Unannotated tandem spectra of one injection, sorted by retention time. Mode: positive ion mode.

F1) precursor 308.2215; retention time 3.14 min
m, 4-15%: [125.0573,127.0715,147.0773,153.0874,155.1044,158.1003,165.0922,181.0774,189.0869,205.1200,235.1282,249.1418,281.1132,291.1537,291.1770,306.1556]
s, 15-50%: [125.0927,143.0665,225.1124,247.1810,290.2104]
vs, 50-100%: [308.2255]

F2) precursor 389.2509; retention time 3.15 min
w, 0-4%: [93.0666,139.0762,149.0164,161.0545,193.1226,197.0881,249.1881,268.1559,281.0887,283.1299,284.1479,324.1013,335.1479,345.2061,371.1310,373.2197,375.6703,387.1712]
m, 4-15%: [276.1119,305.0735,354.2664]
vs, 50-100%: [389.2511]

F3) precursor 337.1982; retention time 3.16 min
w, 0-4%: [127.0734,129.0560,137.0594,139.1044,143.0692,146.9917,149.0575,156.0526,189.0835,199.1397,201.1262,203.0891,205.0835,207.0999,265.1467,319.1714,321.1650,335.0512]
m, 4-15%: [335.1469,335.2163]
s, 15-50%: [335.1827]
vs, 50-100%: [337.1985]

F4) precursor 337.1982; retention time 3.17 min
w, 0-4%: [93.0678,125.0919,148.0870,151.1245,165.0912,192.1125,209.1538,215.1063,215.1337,223.0615,225.0921,239.1101,265.1326,273.0640,273.1419,285.1532,308.9394,309.1845,313.0434]
m, 4-15%: [179.1059]
s, 15-50%: [335.1805]
vs, 50-100%: [337.1987]

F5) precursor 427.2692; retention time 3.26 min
w, 0-4%: [149.0934,202.1132,282.0920,357.1124,389.2376]
m, 4-15%: [99.0389,125.0932,135.0734,165.1290,209.1159,225.1100,227.1293,245.1399,267.1230,275.1287,351.2155,381.1956,409.2158,425.2889]
s, 15-50%: [425.2225,425.2483]
vs, 50-100%: [427.2643]

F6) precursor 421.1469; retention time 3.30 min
w, 0-4%: [125.0929,143.1061,157.0855,171.0999,175.0956,189.1106,203.1393,214.1154,228.1303,232.1243,246.1412,383.2083,384.2029,402.2206,403.2210]
m, 4-15%: [213.1104,227.1273,231.1219,245.1374,401.2167,419.2388]
vs, 50-100%: [421.1459]

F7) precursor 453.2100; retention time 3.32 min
m, 4-15%: [209.0762,235.1436,251.1237,261.1057,265.1003,349.2151,377.1896,433.2521,450.2513]
s, 15-50%: [335.1857,393.2257]
vs, 50-100%: [451.2676,453.2085]

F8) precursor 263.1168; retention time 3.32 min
m, 4-15%: [105.0673,139.0316,203.1087]
s, 15-50%: [263.1170]
vs, 50-100%: [261.1092]

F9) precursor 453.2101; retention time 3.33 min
m, 4-15%: [293.1648,309.1688,336.1838,393.2251,450.2465]
s, 15-50%: [335.1816]
vs, 50-100%: [451.2660,453.2092]

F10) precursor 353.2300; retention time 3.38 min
w, 0-4%: [101.0493,102.0526,135.0778,137.0944,154.0986,209.1158,231.1090,233.1583,242.1140,249.1419,258.1006,315.1980,317.1869,319.1748,330.0604,333.1810,333.2097,335.1893,350.2018]
m, 4-15%: [351.1823,351.2115]
vs, 50-100%: [353.2296]

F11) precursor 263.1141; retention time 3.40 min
s, 15-50%: [263.1143]
vs, 50-100%: [261.1097]

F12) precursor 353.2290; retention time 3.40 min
m, 4-15%: [99.0445,127.0707,139.0784,161.0930,179.0028,195.1033,204.1075,209.1194,213.9976,219.1809,225.1140,234.1113,244.1078,249.2158,261.1260,293.1703,294.1743,305.2304,321.1468]
s, 15-50%: [351.1552]
vs, 50-100%: [351.2102,353.2285]

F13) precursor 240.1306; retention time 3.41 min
m, 4-15%: [117.0875,164.0764]
s, 15-50%: [105.0296]
vs, 50-100%: [163.0734]

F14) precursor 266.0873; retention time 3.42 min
s, 15-50%: [105.0313,139.1156,166.9712,169.0865,182.9726,188.1116,199.9763,200.9778,203.1057,208.1551,209.0679,209.1203,226.0813,226.9994,232.0502,233.0939,251.0223]
vs, 50-100%: [163.0729,209.0281,212.9847,253.0162,254.0167]

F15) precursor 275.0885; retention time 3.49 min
m, 4-15%: [103.0338,123.0751,125.0585,137.0965,145.0601,157.0747,159.1118,188.0790,193.0990,197.0890,215.0707,227.1184,231.0570,231.1447,236.0964,237.1316,238.1195,248.1123,255.2127,264.1475,273.1526]
vs, 50-100%: [275.0867]

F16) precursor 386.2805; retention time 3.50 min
m, 4-15%: [81.0628,123.1256,127.1063,181.0882,182.0876,185.1298,189.1045,211.1313,227.1210,233.1641,235.1301,267.1518,280.1375,303.1909,307.1914,313.2138,325.1985,329.1273,367.1655]
s, 15-50%: [88.0736,276.1579]
vs, 50-100%: [386.2834]

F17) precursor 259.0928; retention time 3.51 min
w, 0-4%: [125.0540,141.0892,163.0508,172.0943,179.0063,184.0755,193.0375,197.0163,205.0744,209.1278,210.0946,211.1350,213.0812,214.0855,226.8872,229.1023,234.0363,236.1417,243.1740,248.1230,257.1494]
vs, 50-100%: [259.0933]

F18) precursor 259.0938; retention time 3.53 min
w, 0-4%: [232.1113]
vs, 50-100%: [259.0941]

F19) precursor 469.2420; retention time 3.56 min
m, 4-15%: [99.0426,147.1144,183.0946,207.1001,209.1108,233.0784,245.1531,249.1577,253.1098,259.0932,281.1326,385.1816,395.1950,407.1881,409.1984,419.0065,466.2470,466.2875,467.2972]
s, 15-50%: [261.1057,467.2557]
vs, 50-100%: [469.2386]

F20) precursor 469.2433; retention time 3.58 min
m, 4-15%: [99.0406,109.0210,167.0632,179.1078,183.0968,189.1096,193.1190,211.1284,243.1286,249.1038,259.0997,262.0789,262.1111,265.1632,281.1263,361.2010]
s, 15-50%: [233.0717,261.1107,466.2440]
vs, 50-100%: [467.2287,467.2521,469.2423]

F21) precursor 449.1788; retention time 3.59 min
w, 0-4%: [163.0717,189.1067,191.1037,203.1283,225.1082,242.1420,249.1418,297.1287,333.0942,373.2136,387.2123,431.2432]
m, 4-15%: [125.0937,193.1174,227.1236,241.1442,259.1549,411.2328]
s, 15-50%: [133.0619,429.2512,447.2384]
vs, 50-100%: [449.1787]

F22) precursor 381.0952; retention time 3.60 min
w, 0-4%: [123.0780,133.1017,155.1022,163.0710,169.0736,169.1177,191.1025,199.1410,205.1197,261.0468,345.2750,347.3202,361.2760,363.1517,363.2238,364.2166,368.6508]
m, 4-15%: [233.0779,379.1762,379.2119,379.2430]
vs, 50-100%: [381.0959]

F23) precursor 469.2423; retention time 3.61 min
w, 0-4%: [208.1430,228.1279,233.1185,249.1855,254.1139,302.1411,366.1998,452.2440]
m, 4-15%: [145.1014,183.1019,225.1094,233.0811,279.1320,297.1387,305.1539,427.2338,453.9051,466.2511,466.3202]
s, 15-50%: [261.1128,467.2617]
vs, 50-100%: [469.2390]

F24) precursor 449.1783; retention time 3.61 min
w, 0-4%: [133.0625,175.1138,191.1004,205.0877,227.1246,233.0781,241.1415,245.1468,249.1420,259.1551,275.1352,309.1345,334.0934,351.2119,411.2409,412.2419,430.2626,432.2544]
m, 4-15%: [333.0958,429.2550,447.2359]
vs, 50-100%: [449.1794]

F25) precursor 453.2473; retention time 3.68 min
w, 0-4%: [149.0580,153.0895,181.0899,211.0938,287.1216,309.1714,317.2007,331.1116,334.1991,367.1777,409.2521,433.2552,449.5370]
m, 4-15%: [189.1128,209.1154,227.1251,265.1371,433.2901,450.1781,451.1843]
s, 15-50%: [451.2685]
vs, 50-100%: [453.2460]

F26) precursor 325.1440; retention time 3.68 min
m, 4-15%: [85.0653,93.0662,109.0669,127.0340,135.0815,154.1205,165.0880,173.0575,181.0885,191.1057,198.0670,207.1001,213.0895,228.0989,249.1435,255.1022,268.1087,273.1874,323.1512]
s, 15-50%: [267.1016,323.1861]
vs, 50-100%: [325.1431]

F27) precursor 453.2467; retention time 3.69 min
w, 0-4%: [147.1161,149.0551,175.1480,183.0975,194.0717,393.2206]
m, 4-15%: [149.0407,163.1093,171.0996,245.1366,251.1317,253.1403,265.1459,351.2101,407.1693,433.2819,450.2507,450.2833,451.1858]
s, 15-50%: [451.2363,451.2672]
vs, 50-100%: [453.2468]

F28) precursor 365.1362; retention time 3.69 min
w, 0-4%: [109.0986,147.0749,165.0484,179.1436,183.1019,195.1748,232.0893,235.0839,237.1016,244.1052,250.0764,266.2559,273.1552,275.1308,291.6929,343.1649,345.1647,347.2190,349.2483]
m, 4-15%: [363.1728]
s, 15-50%: [363.2130]
vs, 50-100%: [365.1365]

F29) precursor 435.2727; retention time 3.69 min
w, 0-4%: [125.0939,139.1162,192.1041,211.0831,227.1253,245.1221,267.1269,279.1404,293.1384,335.1895,361.1977,361.2389,370.1643,375.2124,399.2201,415.2634,417.2849,418.2656,425.2308]
m, 4-15%: [245.1422]
s, 15-50%: [433.2599]
vs, 50-100%: [435.2709]

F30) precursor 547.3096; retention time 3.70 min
m, 4-15%: [335.1865,341.1971,530.2994,531.3111]
s, 15-50%: [125.0923,213.1110,227.1265,233.0818,245.1352,261.1065,338.1081,359.2055,369.2336,373.2143,387.1996,387.2394,415.2301,511.2985,529.2992,545.2863,545.3537]
vs, 50-100%: [337.1054]

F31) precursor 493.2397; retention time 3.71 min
w, 0-4%: [95.0785,125.0915,163.0689,165.0905,173.1310,243.1676,261.1078,263.0777,305.1346,317.1739,333.1683,352.1445,433.2504,474.2808,490.2475,490.2850,491.1309,491.1730,491.2136]
m, 4-15%: [491.2650,491.3002]
vs, 50-100%: [493.2425]

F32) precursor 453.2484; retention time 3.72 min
w, 0-4%: [163.1085,175.1069,209.1137,227.1267,236.1053,245.1420,249.0940,265.1356,267.1261,335.1817,353.2014,379.2624,391.2581,399.2735,415.2798,419.2357,433.0779,433.2824,451.1827]
m, 4-15%: [451.2218]
s, 15-50%: [451.2657]
vs, 50-100%: [453.2448]

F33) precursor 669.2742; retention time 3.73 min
w, 0-4%: [169.0978,170.1007,183.0895,227.1351,287.1642,337.1973,339.1600,341.2004,351.2193,381.1486,429.1864,489.2061,611.2574]
m, 4-15%: [338.1078,354.1086,549.2329,610.2556,667.3326]
s, 15-50%: [337.1052,353.0981,609.2511]
vs, 50-100%: [669.2719]

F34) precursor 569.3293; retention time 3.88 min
m, 4-15%: [125.0924,155.1057,165.0874,219.1257,227.1174,227.1654,245.1355,261.1129,262.1098,265.1785,297.1482,327.1501,409.2250,413.2281,551.3607,553.3350,567.2236]
s, 15-50%: [337.1025,566.3796,567.2701]
vs, 50-100%: [567.3480,569.3317]

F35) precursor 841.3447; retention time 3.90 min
w, 0-4%: [254.2479,279.1749,339.2043,355.1978,399.2105,421.2147,481.2162,525.2390,527.3378,541.2480,601.2559,602.2735,661.2916,721.3033,722.3131,783.3147,838.4474,839.3099,839.5245]
m, 4-15%: [782.3282]
s, 15-50%: [781.3209]
vs, 50-100%: [841.3448]

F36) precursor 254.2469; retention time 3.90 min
m, 4-15%: [83.0777,94.0799,121.0907,125.0908,127.1052,133.0982,141.0912,149.0495,168.1133,185.1373,197.0320,207.1667,209.1490,224.2536,225.2292,235.1665,245.0831]
s, 15-50%: [151.1104,212.9906,227.1316,237.1909]
vs, 50-100%: [254.2489]

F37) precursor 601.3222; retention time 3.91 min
m, 4-15%: [117.0861,175.1298,227.1276,365.1378,397.2187,409.2172,410.2252,414.2204,583.3174,597.3251]
s, 15-50%: [413.2159,599.3309]
vs, 50-100%: [598.3282]

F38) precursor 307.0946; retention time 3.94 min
m, 4-15%: [85.0572,135.0773,151.0787,167.0936,187.0641,193.0863,195.0338,202.1019,206.0421,211.0795,213.0957,221.1196,227.0538,228.1010,259.1525,263.0837,269.0985,291.1485,291.2006,305.2584]
s, 15-50%: [305.1589]
vs, 50-100%: [307.0948]

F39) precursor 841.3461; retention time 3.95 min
w, 0-4%: [167.0873,177.0562,179.0795,181.0990,279.1691,304.2845,541.2448,601.2537,602.2697,661.2711,662.2802,722.3023,723.3106,783.3304,784.3397,838.4435,839.3262,839.4783]
m, 4-15%: [721.2946,781.3253,782.3297]
vs, 50-100%: [841.3448]

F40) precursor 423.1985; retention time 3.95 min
m, 4-15%: [135.1128,143.1099,154.9810,162.1022,163.1150,175.1508,179.1384,212.1596,215.1400,257.1044,259.0882,261.1078,309.2026,323.1489,385.2493,414.8860,420.2969,421.2278,421.3028]
s, 15-50%: [265.2560,421.2602]
vs, 50-100%: [423.1994]

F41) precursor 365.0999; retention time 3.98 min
w, 0-4%: [110.0650,152.9928,162.9744,165.1265,169.0979,171.1098,183.1013,207.1035,211.0911,220.1056,241.1485,247.1309,255.0610,281.1775,293.1071,348.2575,363.2496]
m, 4-15%: [180.9891,237.0488,363.1762,363.2155]
vs, 50-100%: [365.1007]

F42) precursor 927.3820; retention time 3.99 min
w, 0-4%: [394.3069,627.2779,687.2925,807.3426,869.3563]
m, 4-15%: [269.2697,372.3332,393.3087,868.3770]
s, 15-50%: [268.2631,371.3266,867.3659]
vs, 50-100%: [927.3810]

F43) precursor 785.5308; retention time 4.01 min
s, 15-50%: [269.2661,372.3303]
vs, 50-100%: [268.2634,371.3271]

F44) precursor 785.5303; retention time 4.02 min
m, 4-15%: [437.1919]
s, 15-50%: [269.2663,372.3312]
vs, 50-100%: [268.2634,371.3277]

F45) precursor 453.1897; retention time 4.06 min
m, 4-15%: [149.0952,161.0340,175.1404,183.0993,190.0428,193.1547,221.1143,265.1449,273.0341,299.1516,322.2266,397.3078,417.2606,435.2487,436.3286,437.2526,450.2483,450.2906,451.3093]
s, 15-50%: [451.2262,451.2674]
vs, 50-100%: [453.1880]

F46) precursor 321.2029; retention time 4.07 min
m, 4-15%: [131.0817,147.0854,153.0555,161.0563,165.0868,177.0861,199.0843,203.1067,217.1400,244.1013,260.1030,267.1048,295.1659,305.2473]
s, 15-50%: [133.0620,151.0736,185.0951,301.2172,319.1833,319.2126]
vs, 50-100%: [176.0808,321.2048]

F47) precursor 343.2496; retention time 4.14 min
m, 4-15%: [127.1081,150.0598,195.1371,196.9525,212.9825,237.0027,265.0131,267.0157,285.0315,286.0269,306.0420,341.1216,343.2496]
s, 15-50%: [163.0737,238.9986,240.2324,284.0266]
vs, 50-100%: [105.0299,149.0583,283.0261]

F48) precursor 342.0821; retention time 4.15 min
m, 4-15%: [106.0316,150.0606,163.0732,182.9721,212.9846,220.9979,240.2337,265.0155,267.0168,281.0299,284.0294,285.0290,340.1107]
s, 15-50%: [238.9997,342.0811]
vs, 50-100%: [105.0296,149.0581,283.0252]

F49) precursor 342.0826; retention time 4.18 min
m, 4-15%: [106.0332,150.0604,212.9819,257.0110,281.0281,284.0277,285.0235,340.1120,340.1539]
s, 15-50%: [163.0732,238.9992,240.2336,265.0120,342.0799]
vs, 50-100%: [105.0293,149.0564,283.0242]

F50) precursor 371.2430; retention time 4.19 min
w, 0-4%: [81.0681,84.0771,85.0233,189.0681,263.0882,293.1432,319.1085,349.1143,369.2511,369.4284]
m, 4-15%: [105.0294,107.0823,109.0976,171.1010,227.1269,269.2629]
s, 15-50%: [125.0932,127.1090,149.0575,189.1114,268.2642]
vs, 50-100%: [371.2421]

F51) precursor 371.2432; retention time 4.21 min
m, 4-15%: [83.0822,95.0835,125.0539,125.0910,136.1150,139.0374,171.0983,181.0585,189.1194,205.1628,227.0631,227.1257,304.0306,349.1215,367.1178,369.1841,369.3021,369.4218]
s, 15-50%: [127.1104,149.0574]
vs, 50-100%: [268.2651,371.2479]

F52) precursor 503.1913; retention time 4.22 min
m, 4-15%: [105.0284,150.0605,293.1033,337.1272]
s, 15-50%: [193.0856]
vs, 50-100%: [149.0573]

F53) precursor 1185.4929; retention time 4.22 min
w, 0-4%: [384.2336,443.2580,603.3513,705.3425,765.3480,825.3662,885.3879,942.4230,945.4110,946.4163,996.1788,1005.4398,1066.4626,1067.4503,1126.4700,1127.4742,1165.3533,1181.5283,1183.4902]
m, 4-15%: [1065.4458,1125.4700]
vs, 50-100%: [1185.4919]

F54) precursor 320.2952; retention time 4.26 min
w, 0-4%: [95.0826,99.0370,109.0960,111.0746,123.1139,137.1291,155.1293,163.1594,189.1486,204.1822,209.0531,218.9948,232.0841,250.1369,258.2121,279.2087,282.2578,283.2587,288.6963,295.1967,313.1740]
vs, 50-100%: [320.2946]

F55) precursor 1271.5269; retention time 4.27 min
w, 0-4%: [181.1019,423.3565,424.3567,529.2892,577.3304,911.4015,972.4254,1031.4415,1091.4598,1092.4614,1130.5432,1152.4836,1211.4246,1213.5117,1213.5354,1214.5139,1267.5609,1268.5907]
m, 4-15%: [1151.4872,1211.5122,1212.5087]
vs, 50-100%: [1271.5309]

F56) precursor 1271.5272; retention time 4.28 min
w, 0-4%: [529.2950,649.3456,735.3718,912.3890,971.4067,1031.4514,1032.4404,1091.4161,1091.4736,1091.5444,1092.4774,1151.4254,1151.4908,1152.4894,1153.5059,1212.5154,1213.5083,1267.5939,1268.5190,1269.5653]
m, 4-15%: [1211.5062]
vs, 50-100%: [1271.5282]

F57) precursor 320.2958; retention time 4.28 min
w, 0-4%: [81.0663,123.0698,128.0641,135.0797,147.1158,162.1300,173.1964,224.0083,226.1327,234.0727,253.1512,259.2043,267.2108,273.1850,295.1620,297.2045,301.1060,305.2494]
m, 4-15%: [100.0462,149.0621,197.0098]
vs, 50-100%: [320.2962]

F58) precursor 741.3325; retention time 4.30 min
m, 4-15%: [143.1069,203.1760,282.2787,303.1778,423.2005,426.2371,427.2664,430.1831,435.2388,441.2374,443.2691,681.3062,721.4478,738.3892,739.3815]
s, 15-50%: [243.1369,415.2340,738.4418,739.4600]
vs, 50-100%: [737.4990,738.4995,741.3306]

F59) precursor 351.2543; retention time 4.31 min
m, 4-15%: [89.0548,171.0052,179.1349,207.1802,258.1516,259.2231,296.2161,302.2027,303.2340,307.1875,309.1504]
s, 15-50%: [113.0925,121.0964,123.1142,151.1076,161.1339,277.1973,278.2219,327.1744,349.1864,349.2347]
vs, 50-100%: [351.2556]

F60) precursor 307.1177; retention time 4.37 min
m, 4-15%: [109.0992,135.1115,136.1077,137.0608,149.0958,166.0941,171.1097,173.1325,175.1132,187.1132,191.1394,213.0872,225.1083,273.1815,283.0191,292.2022]
s, 15-50%: [165.0914,179.1008,193.1197,263.2001,305.1532]
vs, 50-100%: [291.1953]

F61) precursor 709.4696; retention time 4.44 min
w, 0-4%: [184.0741,245.1346,261.1418,315.2032,317.1852,365.2384,411.2704,432.2041,478.2491,554.2689,682.3997,682.8871,693.4657,705.9232,706.3742,707.7578]
m, 4-15%: [365.1360,366.1412,706.4292,707.3671,707.4512]
vs, 50-100%: [709.4709]

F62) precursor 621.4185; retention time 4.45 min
w, 0-4%: [227.9253,309.9532,329.9557,351.9560,457.9800,478.9955,594.3497,604.3554]
m, 4-15%: [243.9408,245.9361,289.9423,331.9539,365.1385,393.9714,413.9830,455.9868,475.9904,477.9893,558.0172,619.3829]
s, 15-50%: [540.0051]
vs, 50-100%: [621.4202]

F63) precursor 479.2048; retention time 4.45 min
w, 0-4%: [160.0533,188.1127,207.1319,253.2151,293.2077,297.2428,303.1986,325.1703,339.2810,377.2666,379.2288,381.0940,461.3237,476.2892]
m, 4-15%: [121.0605,157.0990,199.1419,362.1281,443.3153,477.2839,477.3253]
vs, 50-100%: [479.2039]

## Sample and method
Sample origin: Homo sapiens
Acquired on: maXis
Study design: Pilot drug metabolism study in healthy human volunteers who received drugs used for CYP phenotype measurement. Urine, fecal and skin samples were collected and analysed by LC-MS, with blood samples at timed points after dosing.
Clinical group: healthy
Material: skin
Title: DrugMetabolism
Repository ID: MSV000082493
